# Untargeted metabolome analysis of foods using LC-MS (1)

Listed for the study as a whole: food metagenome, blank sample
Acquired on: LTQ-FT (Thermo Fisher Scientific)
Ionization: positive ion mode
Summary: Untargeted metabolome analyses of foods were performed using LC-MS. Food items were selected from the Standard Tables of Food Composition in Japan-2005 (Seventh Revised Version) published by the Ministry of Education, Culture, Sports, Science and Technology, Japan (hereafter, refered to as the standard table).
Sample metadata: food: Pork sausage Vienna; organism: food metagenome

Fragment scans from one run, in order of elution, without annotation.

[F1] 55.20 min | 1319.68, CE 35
1113.6631 : 100; 1128.0096 : 7; 1301.0513 : 9

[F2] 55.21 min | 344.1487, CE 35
175.0324 : 4; 207.0054 : 100; 325.2797 : 9; 326.3066 : 4

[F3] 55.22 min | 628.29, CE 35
360.3772 : 7; 401.6700 : 6; 402.3446 : 100; 419.2782 : 6; 472.8046 : 6; 473.4109 : 49; 491.2391 : 17; 582.2852 : 13; 609.9232 : 8; 610.5297 : 30; 611.5886 : 3

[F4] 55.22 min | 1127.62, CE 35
392.4617 : 5; 422.7867 : 47; 536.0360 : 15; 737.4158 : 17; 849.1786 : 11; 966.6503 : 37; 967.4952 : 9; 985.7001 : 18; 1039.3081 : 43; 1111.0166 : 100

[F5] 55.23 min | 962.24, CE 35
625.5892 : 34; 676.4468 : 18; 704.7404 : 100; 758.9085 : 36; 766.3904 : 75; 777.8417 : 61; 810.4091 : 38; 837.6518 : 18; 843.4323 : 18; 854.4373 : 29; 870.3420 : 28; 886.5507 : 39; 899.9979 : 24; 930.2885 : 22

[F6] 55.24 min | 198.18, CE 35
68.9937 : 34; 80.9539 : 34; 82.9336 : 71; 92.9374 : 46; 94.8745 : 37; 96.9884 : 80; 106.9907 : 86; 110.9658 : 48; 114.0757 : 40; 121.0627 : 69; 125.1215 : 45; 128.0993 : 38; 152.0313 : 44; 180.0894 : 100

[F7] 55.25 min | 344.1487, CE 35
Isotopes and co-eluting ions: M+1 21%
175.0812 : 7; 207.0684 : 100; 325.2368 : 4

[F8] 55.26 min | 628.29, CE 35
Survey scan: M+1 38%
402.1919 : 100; 419.1222 : 7; 473.3203 : 67; 491.2836 : 10; 523.8505 : 4; 566.4575 : 3; 582.5032 : 18; 583.7571 : 4; 600.5594 : 8; 604.8129 : 4; 610.2842 : 40

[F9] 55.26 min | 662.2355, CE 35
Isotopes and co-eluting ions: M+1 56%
258.1794 : 30; 306.2028 : 89; 322.8757 : 21; 355.1629 : 34; 357.7499 : 86; 532.8743 : 26; 565.2639 : 40; 582.2533 : 57; 609.1070 : 86; 618.1355 : 49; 631.3038 : 25; 643.9399 : 25; 645.0769 : 100; 647.5629 : 41

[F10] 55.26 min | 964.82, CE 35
429.4829 : 25; 507.2614 : 19; 508.4011 : 18; 510.5537 : 14; 655.3563 : 17; 766.4883 : 16; 868.1744 : 20; 883.7443 : 24; 901.9155 : 93; 918.8629 : 52; 928.0908 : 42; 932.3106 : 77; 950.1409 : 100; 955.7783 : 21

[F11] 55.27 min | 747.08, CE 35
455.3784 : 18; 555.5634 : 35; 559.2156 : 38; 568.3748 : 26; 582.4854 : 67; 585.5660 : 14; 601.5406 : 29; 675.0586 : 18; 693.7276 : 12; 709.4269 : 25; 711.2754 : 32; 714.1609 : 32; 728.6824 : 100; 729.4717 : 50

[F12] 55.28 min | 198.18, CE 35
68.9693 : 33; 80.8718 : 34; 83.0112 : 78; 92.9604 : 50; 95.0359 : 57; 96.9696 : 100; 106.9103 : 32; 110.9249 : 66; 113.9433 : 53; 120.9173 : 45; 138.0795 : 34; 151.9488 : 52; 179.9644 : 81; 189.0561 : 29

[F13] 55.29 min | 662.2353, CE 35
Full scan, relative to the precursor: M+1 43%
193.1845 : 8; 308.1534 : 100; 341.2127 : 13; 357.1180 : 18; 358.1980 : 12; 470.2880 : 14; 518.2522 : 8; 535.0129 : 65; 559.5021 : 13; 562.3974 : 8; 613.1998 : 11; 628.3361 : 6; 632.3920 : 8; 645.4041 : 19

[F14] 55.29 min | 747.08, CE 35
268.1321 : 19; 325.9406 : 16; 517.8440 : 10; 597.1071 : 16; 599.3529 : 18; 658.2337 : 20; 673.4028 : 25; 685.9292 : 100; 701.3657 : 34; 711.5276 : 19; 714.2778 : 59; 728.9573 : 69; 737.5887 : 19; 738.2581 : 24

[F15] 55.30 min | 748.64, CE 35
452.9028 : 23; 507.9012 : 19; 510.5181 : 30; 551.0986 : 10; 553.8415 : 36; 694.7260 : 15; 698.4221 : 37; 706.8803 : 31; 709.9337 : 20; 712.1840 : 24; 719.9504 : 18; 723.3026 : 55; 726.4913 : 100; 730.4665 : 65

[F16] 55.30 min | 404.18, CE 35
210.0319 : 4; 251.1542 : 11; 384.3027 : 5; 385.2640 : 18; 386.2110 : 9; 387.1460 : 8; 388.2978 : 10; 395.4356 : 100

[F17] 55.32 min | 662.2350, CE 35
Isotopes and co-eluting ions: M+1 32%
308.0253 : 100; 341.1307 : 24; 357.0170 : 21; 378.2888 : 10; 470.0757 : 60; 471.4438 : 10; 517.9203 : 16; 535.1888 : 33; 566.4598 : 11; 589.3036 : 17; 608.9375 : 15; 616.2753 : 10; 639.8303 : 16; 647.8964 : 18

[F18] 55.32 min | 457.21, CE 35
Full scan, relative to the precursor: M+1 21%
343.3067 : 10; 344.2015 : 100; 383.2950 : 14; 394.1642 : 16; 394.8158 : 20; 398.8391 : 20; 411.3555 : 46; 423.2566 : 43; 424.2747 : 13; 438.1553 : 20; 439.1767 : 23; 441.5281 : 11; 446.2468 : 42; 447.2276 : 15

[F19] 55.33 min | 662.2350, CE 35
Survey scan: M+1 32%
193.2057 : 26; 287.9089 : 20; 307.0535 : 32; 358.1381 : 44; 449.1906 : 29; 533.5403 : 62; 548.8102 : 47; 565.1467 : 31; 582.5696 : 35; 601.2419 : 22; 607.5546 : 23; 627.0518 : 35; 645.0482 : 100; 645.6652 : 29

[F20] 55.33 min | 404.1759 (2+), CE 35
251.1549 : 5; 357.3993 : 3; 384.3923 : 4; 385.3172 : 10; 386.2551 : 9; 387.4440 : 9; 388.3619 : 7; 395.3951 : 100; 420.2735 : 10; 670.4420 : 3

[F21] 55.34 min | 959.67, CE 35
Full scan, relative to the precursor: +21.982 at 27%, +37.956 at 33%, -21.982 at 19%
362.2372 : 9; 479.3001 : 11; 656.2220 : 14; 722.2670 : 16; 785.4682 : 11; 795.1574 : 36; 827.3442 : 17; 831.4440 : 20; 834.6133 : 41; 903.1918 : 7; 932.6039 : 23; 934.7517 : 100; 941.1247 : 30; 941.9714 : 7

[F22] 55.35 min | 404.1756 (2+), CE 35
251.1052 : 10; 326.6676 : 4; 355.0802 : 4; 356.1865 : 3; 357.4904 : 5; 384.2412 : 8; 385.3267 : 15; 386.3238 : 7; 387.2055 : 7; 388.2370 : 6; 395.3888 : 100; 420.2827 : 8; 670.4680 : 4

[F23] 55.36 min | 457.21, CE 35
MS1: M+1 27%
179.0186 : 31; 215.2700 : 26; 242.9014 : 30; 264.0945 : 35; 279.7726 : 19; 344.2732 : 60; 365.2973 : 27; 376.4029 : 21; 409.2552 : 22; 413.2563 : 51; 421.2770 : 15; 438.1333 : 24; 439.1209 : 100; 440.2273 : 33

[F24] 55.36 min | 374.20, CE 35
192.9124 : 7; 249.0727 : 4; 261.3242 : 4; 293.1388 : 4; 303.1997 : 4; 321.2077 : 8; 325.1286 : 9; 332.9454 : 8; 338.0689 : 5; 339.0097 : 17; 348.9451 : 3; 350.8425 : 4; 356.3521 : 29; 357.0704 : 100

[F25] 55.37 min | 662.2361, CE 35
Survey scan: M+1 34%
299.2062 : 21; 307.0526 : 20; 321.9592 : 18; 357.0490 : 33; 431.8008 : 64; 533.2709 : 21; 553.2590 : 36; 588.1543 : 32; 592.5900 : 25; 627.4253 : 21; 635.9155 : 41; 642.2537 : 20; 644.2197 : 18; 645.3046 : 100

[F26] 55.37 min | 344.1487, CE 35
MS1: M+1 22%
174.9607 : 7; 176.0083 : 3; 207.0195 : 100; 208.0888 : 73; 326.3416 : 4; 327.0460 : 11

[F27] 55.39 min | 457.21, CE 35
160.0433 : 4; 187.0540 : 4; 244.2107 : 6; 253.7803 : 8; 344.1820 : 100; 357.0762 : 7; 369.0345 : 9; 418.2838 : 10; 438.8016 : 28; 440.3250 : 6; 448.4750 : 5

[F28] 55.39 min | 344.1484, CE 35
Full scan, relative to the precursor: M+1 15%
174.9881 : 4; 175.8915 : 6; 207.0404 : 100; 208.0135 : 94; 299.1443 : 4; 304.1100 : 3; 327.2747 : 14

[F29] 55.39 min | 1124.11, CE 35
340.7640 : 77; 633.7257 : 19; 660.7365 : 22; 706.2227 : 100; 976.5317 : 49

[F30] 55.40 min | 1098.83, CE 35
382.0807 : 76; 595.5608 : 100; 714.3891 : 54; 910.2504 : 32; 1002.8058 : 36
